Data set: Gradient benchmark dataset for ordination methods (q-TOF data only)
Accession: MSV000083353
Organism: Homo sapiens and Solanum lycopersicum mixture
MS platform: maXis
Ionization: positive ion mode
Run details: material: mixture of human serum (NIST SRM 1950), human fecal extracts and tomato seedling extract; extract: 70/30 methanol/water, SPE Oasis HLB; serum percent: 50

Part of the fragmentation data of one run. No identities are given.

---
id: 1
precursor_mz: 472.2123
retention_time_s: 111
MZ: [196.1085,178.0970,197.1142,110.0714,472.2176,268.9737,334.1208,178.9629,179.0963,287.1459,122.0786,179.0805,216.0566,295.0919]
intensity: [999,438,254,114,81,81,66,63,63,63,61,58,58,57]

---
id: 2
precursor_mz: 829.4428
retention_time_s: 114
MZ: [829.4417,622.0205,211.0910,209.1060,209.0867,406.3642,99.0384,233.1270,197.0469,713.9669,317.1647,496.1651,638.6566,268.0508]
intensity: [999,142,121,79,76,71,68,67,66,62,62,61,60,57]

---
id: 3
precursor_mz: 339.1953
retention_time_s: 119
MZ: [164.0708,136.0751,165.0741,182.0830,107.0487,108.0578,265.0801,118.9773,163.0273,167.0023,309.0967,195.0122,135.1024,164.0104]
intensity: [999,587,196,128,65,51,50,47,43,42,42,39,37,36]

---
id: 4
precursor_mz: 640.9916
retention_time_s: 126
MZ: [602.0245,518.0023,582.0152,601.9460,542.0004,331.0774,622.0237,459.0824,519.9913,432.9680,269.9345,253.0528,372.1742,371.9766]
intensity: [999,156,154,95,71,58,57,55,45,44,43,41,41,40]

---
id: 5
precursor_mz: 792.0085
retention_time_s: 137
MZ: [263.1393,110.0732,655.2826,729.9283,264.1395,711.9238,310.1430,367.1641,322.1558,443.2078,705.3484,709.9389,421.1793,235.1209]
intensity: [999,392,290,266,258,187,167,158,139,130,127,124,115,112]

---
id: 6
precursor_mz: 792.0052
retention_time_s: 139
MZ: [263.1400,110.0714,264.1416,310.1392,729.9312,492.2268,155.0846,372.1661,527.7375,350.1503,311.1393,253.0939,322.1465,415.2098]
intensity: [999,604,212,211,137,128,114,105,103,100,95,90,85,79]

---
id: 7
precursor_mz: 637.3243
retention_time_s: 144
MZ: [344.1740,343.1659,637.3239,345.1772,469.2564,512.2328,602.0195,470.2661,271.1385,396.2221,471.2550,514.2444,633.8410,513.2372]
intensity: [999,305,286,247,153,120,113,53,51,36,30,29,26,24]

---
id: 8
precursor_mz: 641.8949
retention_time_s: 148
MZ: [602.0210,517.9973,393.2098,540.0041,637.9793,519.9937,455.9866,601.9348,603.0552,622.0215,133.0859,603.0067,481.2632,217.1035]
intensity: [999,165,138,122,117,112,110,109,108,99,98,92,90,86]

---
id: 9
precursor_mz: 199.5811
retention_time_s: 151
MZ: [139.0547,183.0268,113.1087,177.0571,178.0633,196.0749,198.0366,179.0655,128.9549,194.9388,151.0573,96.9381,159.0289]
intensity: [999,734,692,450,427,322,288,244,242,223,194,181,170]

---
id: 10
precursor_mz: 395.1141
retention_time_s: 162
MZ: [257.0445,377.0998,245.0432,258.0489,337.2010,229.0479,378.1078,133.0671,269.0391,283.0630,349.1795,111.0440,199.1232,242.0584]
intensity: [999,367,268,197,75,63,50,50,47,35,35,35,34,33]

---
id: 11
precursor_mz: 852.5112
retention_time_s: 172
MZ: [852.5092,622.0259,136.0753,167.0775,273.2084,430.3347,191.0314,313.1685,382.1720,383.1468,417.9738,608.9659,743.1550,310.9838]
intensity: [999,15,9,8,8,7,7,7,6,6,6,6,6,6]

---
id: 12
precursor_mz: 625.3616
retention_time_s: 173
MZ: [622.0286,623.0320,540.0062,477.9892,558.0169,541.0087,393.9709,455.9883,475.9963,468.2507,413.9772,415.9730,331.9554]
intensity: [999,310,147,71,61,45,40,37,36,27,25,23,20]

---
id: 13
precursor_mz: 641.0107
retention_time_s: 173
MZ: [602.0245,582.0169,603.0367,603.0028,261.1761,211.0679,561.9847,637.9772,145.9461,622.0345,538.0141,314.9511,604.0344,617.9879]
intensity: [999,240,147,89,79,77,75,70,68,68,66,64,64,63]

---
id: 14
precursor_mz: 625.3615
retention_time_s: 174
MZ: [622.0286,623.0323,540.0059,477.9896,558.0165,468.2505,393.9731,541.0102,475.9941,455.9864,415.9731,593.3322,344.1742,413.9792]
intensity: [999,307,145,62,57,50,44,43,35,28,27,26,25,24]

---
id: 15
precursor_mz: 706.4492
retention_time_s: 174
MZ: [706.4498,644.0032,602.0269,622.0234,84.0824,644.9881,283.1737,685.9862,180.1022,294.9664,348.0371,422.1384,161.0840,510.2175]
intensity: [999,257,182,120,109,100,91,81,75,70,68,68,66,64]

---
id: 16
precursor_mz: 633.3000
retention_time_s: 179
MZ: [508.2130,401.1409,633.2946,383.1326,509.2142,402.1438,470.2646,622.0218,595.3568,401.0817,399.1017,384.1405,470.2206,510.2032]
intensity: [999,802,382,341,293,235,214,110,99,78,74,70,67,60]

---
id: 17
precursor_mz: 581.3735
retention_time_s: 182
MZ: [456.2860,331.2006,581.3803,457.2877,180.1008,152.1059,164.1140,558.0136,332.2104,227.1422,189.0997,400.1059,190.1637,579.4089]
intensity: [999,557,408,312,144,101,70,65,62,61,58,57,55,51]

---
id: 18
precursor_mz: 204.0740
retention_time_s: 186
MZ: [167.0698,166.0664,173.0164,194.0621,152.0621,175.0163,126.0485,189.0271,145.0634,195.0676,160.0070,153.0486,177.0523,160.0880]
intensity: [999,700,578,533,511,424,366,363,347,344,334,331,318,302]

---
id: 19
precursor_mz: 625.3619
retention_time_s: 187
MZ: [622.0294,623.0317,540.0061,477.9890,558.0167,468.2483,541.0103,455.9869,393.9711,475.9950,413.9773,415.9719,593.3325,331.9554]
intensity: [999,321,137,58,49,39,38,35,35,32,24,23,22,21]

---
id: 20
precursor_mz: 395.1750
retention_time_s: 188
MZ: [243.0881,244.0978,288.1212,289.1298,245.0963,337.1992,172.0712,263.1586,222.9963,223.0900,376.1977,333.1606,241.1067,219.1500]
intensity: [999,401,201,166,84,77,51,48,48,48,44,44,43,42]

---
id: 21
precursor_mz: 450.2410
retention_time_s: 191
MZ: [325.1547,326.1576,430.3308,431.3403,310.1325,429.3249,250.1093,251.1188,255.2122,160.0825,100.0757,273.2227,274.2292,327.1607]
intensity: [999,222,212,107,89,63,61,60,43,38,34,33,26,24]

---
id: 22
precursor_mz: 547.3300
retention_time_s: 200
MZ: [298.1670,422.2428,547.3287,272.1526,297.1599,299.1738,423.2509,271.1450,273.1558,283.1456,420.2278,300.1768,239.1520,225.1346]
intensity: [999,451,281,276,271,205,177,78,53,37,34,30,28,26]

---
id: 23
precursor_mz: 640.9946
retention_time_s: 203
MZ: [602.0226,603.0284,582.0173,604.0375,640.9985,539.9603,475.9976,521.9961,339.2151,180.1019,293.1961,518.0182,622.0125,281.0988]
intensity: [999,166,135,102,95,81,76,74,72,71,71,69,67,66]

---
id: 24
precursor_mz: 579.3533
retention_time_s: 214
MZ: [422.2424,423.2527,424.2533,436.1784,547.3319,549.3383,300.1822,394.2086,408.2263,437.1791,299.1683,297.1616,180.0998,298.1751]
intensity: [999,854,614,348,302,173,171,160,132,132,126,116,106,93]

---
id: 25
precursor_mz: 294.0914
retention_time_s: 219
MZ: [149.0161,220.0522,222.0500,185.0815,248.0461,151.0173,184.0798,192.0527,157.0927,177.0092,156.0794,150.0230,220.0229,221.0559]
intensity: [999,930,329,262,221,184,184,154,143,130,113,101,95,92]

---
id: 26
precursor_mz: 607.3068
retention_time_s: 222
MZ: [571.3270,446.2400,322.1642,448.2569,447.2469,323.1730,321.1577,572.3295,480.1245,166.0855,402.2492,480.2148,202.0835,124.0730]
intensity: [999,477,467,436,379,348,341,300,299,186,136,129,90,80]

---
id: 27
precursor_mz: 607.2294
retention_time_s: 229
MZ: [315.0501,464.2162,316.0581,465.2239,168.1016,301.1551,293.1873,392.1934,299.1374,466.2268,421.2346,406.2133,589.3032,480.1320]
intensity: [999,244,197,168,135,87,58,58,54,54,47,47,47,42]

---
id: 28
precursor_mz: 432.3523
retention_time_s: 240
MZ: [414.3366,415.3390,112.0757,412.3205,271.2039,255.2085,430.3301,416.3376,140.1092,413.3280,161.1304,273.2264,159.1198,105.0728]
intensity: [999,266,146,131,85,74,69,66,58,52,51,48,38,31]

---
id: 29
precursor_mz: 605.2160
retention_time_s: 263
MZ: [480.1301,481.1321,315.0522,479.1112,339.2137,605.2155,316.0490,406.0873,478.1109,314.0399,482.1290,462.1217,198.1341,299.1504]
intensity: [999,302,141,79,42,41,37,34,33,29,28,24,22,22]

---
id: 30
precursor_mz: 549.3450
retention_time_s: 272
MZ: [424.2606,300.1818,549.3433,425.2637,257.1637,299.1758,285.1537,301.1855,547.3685,426.2737,187.1202,494.0091,241.0866,394.2146]
intensity: [999,970,904,319,283,244,174,168,111,102,81,77,74,73]

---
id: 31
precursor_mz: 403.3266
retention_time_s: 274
MZ: [401.3617,400.3584,170.0664,115.9613,183.1172,150.9573,185.1299,385.3116,117.9588,337.2042,213.1607,133.9770,247.9363,281.2241]
intensity: [999,661,84,67,58,54,54,54,54,51,47,45,43,42]

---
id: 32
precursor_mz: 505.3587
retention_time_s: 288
MZ: [256.1931,255.1870,380.2738,257.1952,505.3580,381.2793,503.3378,149.0906,380.2447,161.1460,241.1667,382.2825,393.1642,123.0734]
intensity: [999,670,156,149,147,130,109,66,53,52,52,51,51,50]

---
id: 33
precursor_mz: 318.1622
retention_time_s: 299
MZ: [180.1020,242.0707,224.0596,206.0505,138.0910,240.0589,204.0324,105.0684,121.0838,120.0773,181.1051,134.1046,213.0118,162.0943]
intensity: [999,542,286,227,141,99,90,90,89,85,82,79,69,68]

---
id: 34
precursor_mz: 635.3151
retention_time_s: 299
MZ: [367.1543,349.1449,510.2311,331.1307,350.1432,635.3131,368.1574,511.2295,456.2272,180.1029,385.1412,343.1358,242.0636,219.1032]
intensity: [999,677,284,262,245,235,215,198,168,132,112,83,80,77]

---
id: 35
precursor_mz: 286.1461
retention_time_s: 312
MZ: [201.0538,143.0497,135.0455,115.0529,171.0471,286.1448,202.0574,173.0689,172.0483,151.0987,159.0425,107.0847,144.0534,136.0488]
intensity: [999,320,205,192,179,165,161,84,62,61,54,46,45,42]

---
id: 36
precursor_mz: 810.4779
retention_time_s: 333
MZ: [354.1183,196.0969,810.4700,372.1295,355.1188,261.1851,191.1832,178.0925,205.1920,137.1342,201.1691,215.1859,373.1350,173.0828]
intensity: [999,360,311,226,164,150,102,88,85,83,73,65,65,58]

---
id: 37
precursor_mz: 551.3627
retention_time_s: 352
MZ: [180.1018,136.1122,259.1799,426.2750,181.1031,260.1870,137.1163,301.1935,299.1814,302.2006,134.0963,427.2739,252.1604,300.1863]
intensity: [999,522,404,124,117,100,87,78,45,45,44,42,41,38]

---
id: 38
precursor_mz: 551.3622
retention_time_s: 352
MZ: [180.1025,136.1124,259.1797,426.2758,181.1073,301.1895,124.0737,137.1155,260.1828,134.0936,252.1578,126.0918,299.1785,300.1865]
intensity: [999,514,297,120,115,81,48,44,38,30,27,25,22,21]

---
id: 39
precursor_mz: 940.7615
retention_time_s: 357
MZ: [187.1089,188.1115,129.1017,209.0920,242.1818,184.0759,316.1513,499.2796,503.3622,181.1003,288.9626,622.0148,457.2448,343.1674]
intensity: [999,212,162,158,84,82,80,66,65,57,54,54,51,48]

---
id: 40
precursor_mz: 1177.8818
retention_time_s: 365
MZ: [357.2797,358.2828,375.2906,785.5933,339.2691,376.2939,786.5974,359.2857]
intensity: [999,247,152,76,64,41,36,30]

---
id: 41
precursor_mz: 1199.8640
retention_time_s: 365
MZ: [415.2827,416.2863,807.5743,433.2941,808.5800,417.2901]
intensity: [999,271,103,76,55,36]

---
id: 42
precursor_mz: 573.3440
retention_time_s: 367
MZ: [202.0842,315.1694,327.1668,148.0738,316.1717,573.3403,146.0591,203.0834,281.1682,449.2547,323.1773,448.2567,269.1621,328.1676]
intensity: [999,909,278,167,150,149,135,114,72,60,58,44,42,39]

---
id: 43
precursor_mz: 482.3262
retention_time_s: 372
MZ: [184.0740,423.1906,185.0765,167.9772,311.2626,424.1895,185.9933,435.1814,185.0471,312.2612,149.0979,198.9711,482.3265,189.1234]
intensity: [999,211,111,95,74,60,46,43,42,40,39,38,35,34]

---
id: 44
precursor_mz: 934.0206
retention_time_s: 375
MZ: [187.1089,209.0902,613.3016,500.2232,316.1532,494.3364,499.2935,86.0984,290.0815,129.1031,260.1638,143.1208,387.1416,242.1894]
intensity: [999,245,187,184,181,166,158,143,141,139,130,128,121,120]

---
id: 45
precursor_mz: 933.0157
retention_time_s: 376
MZ: [187.1086,129.1013,209.0901,188.1137,86.1001,494.3241,387.1371,102.0554,499.2921,613.2910,181.1015,454.2011,495.3307,612.3796]
intensity: [999,196,155,126,107,84,79,79,76,67,63,62,60,58]

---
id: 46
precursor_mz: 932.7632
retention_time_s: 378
MZ: [187.1092,188.1094,209.0921,316.1551,129.1027,499.2884,300.1617,720.3570,484.2222,371.1446,655.3988,599.3895,459.3521,683.3999]
intensity: [999,116,115,101,91,89,78,74,62,54,54,50,40,40]

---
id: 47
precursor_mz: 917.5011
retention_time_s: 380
MZ: [337.2743,795.3892,299.2568,338.2804,813.3945,571.1844,422.2720,440.2850,796.4090,300.2709,435.1768,856.4377,540.1842,478.2912]
intensity: [999,512,459,296,183,174,167,167,135,129,125,120,117,113]

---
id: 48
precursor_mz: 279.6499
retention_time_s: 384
MZ: [184.0739,125.0004,104.1070,190.9655,216.9766,240.1044,181.0299,154.9421,172.9554,118.9218,112.9930,166.0597,98.9872,86.0952]
intensity: [999,763,438,335,310,272,253,220,216,202,194,176,175,142]

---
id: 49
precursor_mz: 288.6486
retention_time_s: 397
MZ: [184.0740,214.9383,256.0049,124.9988,240.1009,188.9248,196.9267,272.9893,237.9912,252.9556,231.9262,178.9183,233.9218,102.0900]
intensity: [999,714,669,275,219,217,214,207,199,186,158,151,150,133]

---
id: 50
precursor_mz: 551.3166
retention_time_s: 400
MZ: [104.1062,184.0736,343.1935,526.3250,86.0985,497.1948,502.3196,479.1848,473.2085,125.0014,337.2058,337.2771,216.9781,240.0986]
intensity: [999,808,263,204,185,177,170,157,156,144,140,124,110,109]

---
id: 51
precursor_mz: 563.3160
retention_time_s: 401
MZ: [507.2456,104.1075,184.0736,146.9818,343.1899,508.2478,361.2721,463.2150,497.1996,479.1907,240.1005,526.3312,344.2004,527.3429]
intensity: [999,432,247,235,118,113,72,70,68,66,64,63,46,44]

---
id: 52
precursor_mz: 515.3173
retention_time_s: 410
MZ: [313.2739,146.9824,459.2496,104.1057,184.0764,240.1008,257.2465,109.1023,314.2704,216.9797,198.9708,296.9428,239.2356,419.1859]
intensity: [999,715,268,202,129,109,90,65,56,54,38,38,37,34]

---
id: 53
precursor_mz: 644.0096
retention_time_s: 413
MZ: [203.0528,465.3727,622.0265,466.3847,644.0110,204.0590,602.0300,203.0217,623.0392,338.0483,288.9873,177.0038,229.1949,286.9947]
intensity: [999,414,146,108,100,93,84,56,48,36,36,34,34,31]

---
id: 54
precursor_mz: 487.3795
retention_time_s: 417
MZ: [487.3780,313.2771,485.3339,275.1620,314.2790,341.0259,239.0922,329.2103,449.1929,240.0966,357.2534,297.2068,311.8432,141.9755]
intensity: [999,135,65,56,48,47,46,44,43,42,42,41,40,40]

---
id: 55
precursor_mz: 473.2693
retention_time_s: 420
MZ: [433.2370,313.2750,449.2036,308.9460,467.2114,195.0085,415.2194,136.9343,255.2111,353.2722,412.3243,190.9635,228.9804,210.9667]
intensity: [999,583,413,275,224,193,161,147,137,119,119,113,109,95]

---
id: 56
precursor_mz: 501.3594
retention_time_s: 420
MZ: [501.3597,337.2726,499.3438,437.1953,203.0665,167.9813,184.0782,499.4120,439.2203,438.2145,234.9932,467.2153,132.1034,335.2617]
intensity: [999,124,118,87,74,50,45,43,42,40,36,33,33,33]

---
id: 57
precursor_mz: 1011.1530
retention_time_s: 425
MZ: [518.3250,459.2511,104.1077,519.3300,496.3407,460.2534,510.3615,184.0756,105.1105,478.3340]
intensity: [999,441,379,188,64,52,49,28,22,20]

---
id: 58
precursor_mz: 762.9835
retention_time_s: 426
MZ: [104.1078,459.2502,518.3259,184.0741,478.3300,496.3447,460.2565,479.3312,519.3338,105.1121,240.1007,313.2745,658.2889,449.1955]
intensity: [999,445,338,255,164,133,89,72,66,60,49,49,48,41]

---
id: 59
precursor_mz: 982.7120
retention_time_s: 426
MZ: [518.3259,459.2512,496.3405,104.1078,519.3289,184.0750,497.3485,460.2566,520.3297,518.2397,461.2596]
intensity: [999,396,260,256,244,116,89,82,46,28,26]

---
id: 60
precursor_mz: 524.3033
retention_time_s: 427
MZ: [184.0741,104.1082,478.3387,154.9442,494.2367,228.9806,393.1757,86.1015,162.0556,190.9664,339.2852,467.2190,337.2105,496.3434]
intensity: [999,249,193,134,133,126,125,119,119,117,107,104,102,88]

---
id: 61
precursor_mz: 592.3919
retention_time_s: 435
MZ: [217.1309,592.3894,199.1195,182.0940,158.0832,218.1352,301.1506,200.1032,261.0951,157.0991,240.0998,242.1641,201.1066,320.1451]
intensity: [999,503,153,98,90,85,75,73,50,49,49,45,41,40]

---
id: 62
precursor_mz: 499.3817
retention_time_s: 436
MZ: [184.0741,104.1069,185.0791,337.2719,313.2778,496.3385,124.9989,258.1116,415.3220,459.2487,416.3311,469.3680,202.0250,186.0796]
intensity: [999,158,78,74,66,61,52,41,38,33,31,28,27,26]

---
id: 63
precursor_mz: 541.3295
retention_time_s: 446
MZ: [485.2655,339.2917,104.1083,146.9822,486.2671,504.3507,184.0750,176.9984,504.2854,334.9649,339.2206,339.2437,475.2148,240.0984]
intensity: [999,287,282,252,125,100,94,70,55,51,51,50,45,44]

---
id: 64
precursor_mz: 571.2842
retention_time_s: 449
MZ: [486.1909,184.0740,373.1089,201.0552,192.1023,310.1455,338.1370,336.1605,255.0639,487.1977,458.1964,401.1033,345.1130,225.0569]
intensity: [999,580,559,487,466,463,459,379,305,301,295,271,244,244]

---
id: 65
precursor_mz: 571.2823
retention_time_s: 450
MZ: [486.1933,192.1027,201.0575,373.1090,310.1465,338.1410,184.0755,336.1602,401.1012,225.0566,487.1938,458.2010,251.0730,112.0780]
intensity: [999,677,669,653,629,522,486,396,392,365,329,291,290,284]

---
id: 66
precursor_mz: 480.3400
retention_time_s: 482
MZ: [275.1532,257.1430,165.0907,293.1663,239.1330,276.1600,240.1511,166.0988,259.1540,173.1298,117.0687,181.1608,173.0057,374.0690]
intensity: [999,324,151,124,111,98,46,34,33,32,31,30,29,29]

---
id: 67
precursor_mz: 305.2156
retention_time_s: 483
MZ: [149.0961,150.1027,121.0992,95.0867,105.0718,248.0960,133.1005,181.0646,99.0435,109.0945,166.9119,91.0539,194.1103,198.0109]
intensity: [999,150,107,95,69,61,61,59,53,52,49,48,47,45]

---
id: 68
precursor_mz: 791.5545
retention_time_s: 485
MZ: [451.2731,433.2625,791.5508,452.2758,415.2547,434.2681,451.1857,359.2952,453.2844,474.2896,435.2723,456.2810,416.2475,457.2890]
intensity: [999,450,392,360,215,142,63,62,57,46,36,35,34,31]

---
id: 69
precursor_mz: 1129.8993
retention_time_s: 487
MZ: [359.2945,360.2981,341.2841,323.2735,342.2881,195.1380,249.1851,263.2013,361.3023,209.1544,149.1330,223.1691,245.2260,163.1478]
intensity: [999,246,143,49,38,36,31,31,31,30,29,28,27,26]

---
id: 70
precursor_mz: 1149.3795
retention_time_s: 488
MZ: [399.2875,359.2949,755.5281,360.2969,400.2923,756.5323,773.5425,341.2852,774.5471,357.2785,557.4124,223.1689,1113.8140,757.5321]
intensity: [999,711,237,189,159,147,115,94,72,67,41,39,39,39]

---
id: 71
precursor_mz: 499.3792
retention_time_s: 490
MZ: [499.3760,451.2748,433.2610,469.3701,184.0732,452.2724,415.2519,397.2389,496.3544,470.3787,497.3646,470.3477,479.2874,497.3213]
intensity: [999,587,291,138,115,114,90,81,74,72,65,65,58,54]

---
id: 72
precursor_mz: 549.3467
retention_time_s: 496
MZ: [257.1651,180.1008,258.1678,422.2398,146.9828,341.3112,229.1732,181.1026,255.1523,342.3138,495.0043,547.3417,146.9584,138.0602]
intensity: [999,185,167,106,99,57,41,32,31,25,24,23,23,22]

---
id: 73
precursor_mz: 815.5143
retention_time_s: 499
MZ: [815.5137,622.0270,339.2234,367.2058,347.2915,147.0846,505.3214,155.0129,379.1807,452.2409,566.3161,269.1890,428.2003,610.1923]
intensity: [999,49,46,44,38,38,37,36,36,36,36,35,34,33]

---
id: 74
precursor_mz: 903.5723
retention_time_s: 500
MZ: [903.5631,622.0302,138.0594,101.0489,831.9709,261.1144,331.2560,489.2738,470.2991,870.8137,595.2272,133.1090,875.5723]
intensity: [999,44,33,31,29,28,27,27,27,27,26,26,26]

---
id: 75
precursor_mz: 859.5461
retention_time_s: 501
MZ: [859.5425,385.0303,387.9633,787.4605,567.2544,197.0984,271.0523,229.1386,325.1698,129.0582,233.1500,429.3184,102.0949,255.2129]
intensity: [999,28,27,27,27,26,26,24,24,23,23,22,21,21]

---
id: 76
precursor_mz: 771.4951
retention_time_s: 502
MZ: [397.2629,415.2808,398.2774,167.0694,471.3499,336.8945,259.1815,189.1016,623.4135,93.0717,203.0467,608.4276,109.1046,136.1137]
intensity: [999,913,498,401,333,325,322,311,295,276,265,238,236,236]

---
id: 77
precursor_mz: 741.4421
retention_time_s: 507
MZ: [741.4401,579.3314,449.2567,683.4521,180.1096,120.0805,299.2710,413.2299,256.9589,248.2193,155.0696,503.1822,163.1494,247.1722]
intensity: [999,56,19,14,13,12,12,12,11,11,11,10,10,10]

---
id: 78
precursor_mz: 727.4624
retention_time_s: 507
MZ: [727.4609,206.0458,285.2486,353.2094,139.1083,260.9168,447.2053,232.0518,405.3273,295.1410,185.0916,429.2523,528.1097,567.3536]
intensity: [999,23,21,19,19,19,18,18,17,17,17,17,17,17]

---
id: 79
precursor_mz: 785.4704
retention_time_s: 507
MZ: [785.4647,184.0723,449.2549,431.2486,185.0747,155.0731,450.2611,727.4550,133.0659,413.2425,311.1469,211.2086,387.7115,272.1857]
intensity: [999,153,87,35,24,23,22,21,19,19,19,18,18,17]

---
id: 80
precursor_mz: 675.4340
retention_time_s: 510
MZ: [291.2277,247.2060,104.1099,140.0690,163.0981,116.0754,255.1211,203.0076,185.1307,373.9953,622.0218,333.9750,549.3031,295.0006]
intensity: [999,927,635,515,404,392,392,380,368,368,368,364,360,356]

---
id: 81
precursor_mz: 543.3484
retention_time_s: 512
MZ: [487.2795,104.1070,341.3057,146.9823,506.3619,184.0737,488.2823,198.9693,86.0950,240.1010,216.9750,507.3695,341.2481,334.9516]
intensity: [999,567,285,215,165,117,82,62,60,53,52,46,45,39]

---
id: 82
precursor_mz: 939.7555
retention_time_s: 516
MZ: [639.4867,357.2311,640.4899,339.2213,375.2422,641.4920,358.2350,340.2242]
intensity: [999,453,380,158,118,84,82,27]

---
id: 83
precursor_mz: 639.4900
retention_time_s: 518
MZ: [357.2317,339.2207,375.2424,358.2343,340.2242,321.2096,639.4903,376.2472,359.2310,322.2166,341.2255,339.1501,362.2373,380.2472]
intensity: [999,879,249,228,163,140,137,49,42,34,34,29,25,25]

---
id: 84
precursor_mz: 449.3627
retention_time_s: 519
MZ: [151.0764,191.1055,152.0812,205.1233,192.1128,165.0909,177.0892,430.3451,169.0340,95.0854,137.1287,412.3400,206.1240,217.1216]
intensity: [999,435,143,128,69,64,61,51,42,41,36,36,35,35]

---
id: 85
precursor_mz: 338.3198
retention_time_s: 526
MZ: [268.3009,269.3025,289.1692,331.2158,310.3206,308.1922,293.1533,280.1293,174.9906,256.9616,140.9843,245.1193,157.9868,189.0086]
intensity: [999,144,36,35,31,30,29,28,27,26,26,26,26,26]

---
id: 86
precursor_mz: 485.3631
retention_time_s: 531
MZ: [485.3574,321.2823,445.2677,322.2806,176.9888,378.9110,321.2407,252.9150,427.2624,187.0784,445.2316,151.1140,270.0612,339.2343]
intensity: [999,352,104,74,73,66,61,59,58,56,51,50,50,50]

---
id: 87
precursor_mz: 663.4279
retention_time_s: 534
MZ: [663.4294,622.0333,605.4235,95.0872,606.4244,84.0367,313.0080,155.0724,237.1094,278.0021,275.8452,293.1807,193.1627,503.2424]
intensity: [999,101,72,29,29,26,24,23,22,22,22,22,21,21]

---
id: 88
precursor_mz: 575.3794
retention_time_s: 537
MZ: [575.3773,517.3748,518.3705,305.2377,146.0543,483.3862,390.8824,476.7044,177.0811,152.0571,572.0447,331.2238,227.0812,473.3377]
intensity: [999,125,25,20,20,18,18,18,16,15,15,15,14,14]

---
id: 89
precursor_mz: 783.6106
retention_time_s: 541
MZ: [485.3595,484.3524,486.3632,487.3668,321.2770,483.3428,184.0733]
intensity: [999,555,284,58,49,38,27]

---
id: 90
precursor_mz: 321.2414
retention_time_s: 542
MZ: [321.2383,141.0216,182.1558,209.1117,197.0859,227.1133,207.0854,255.1427,220.1257,219.1352,252.1270,131.0873,236.8722,206.0852]
intensity: [999,68,53,53,52,51,49,48,47,46,45,40,40,39]

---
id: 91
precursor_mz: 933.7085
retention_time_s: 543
MZ: [635.4545,636.4575,355.2156,373.2266,637.4612,337.2054,356.2189,374.2295]
intensity: [999,379,299,98,87,86,62,20]
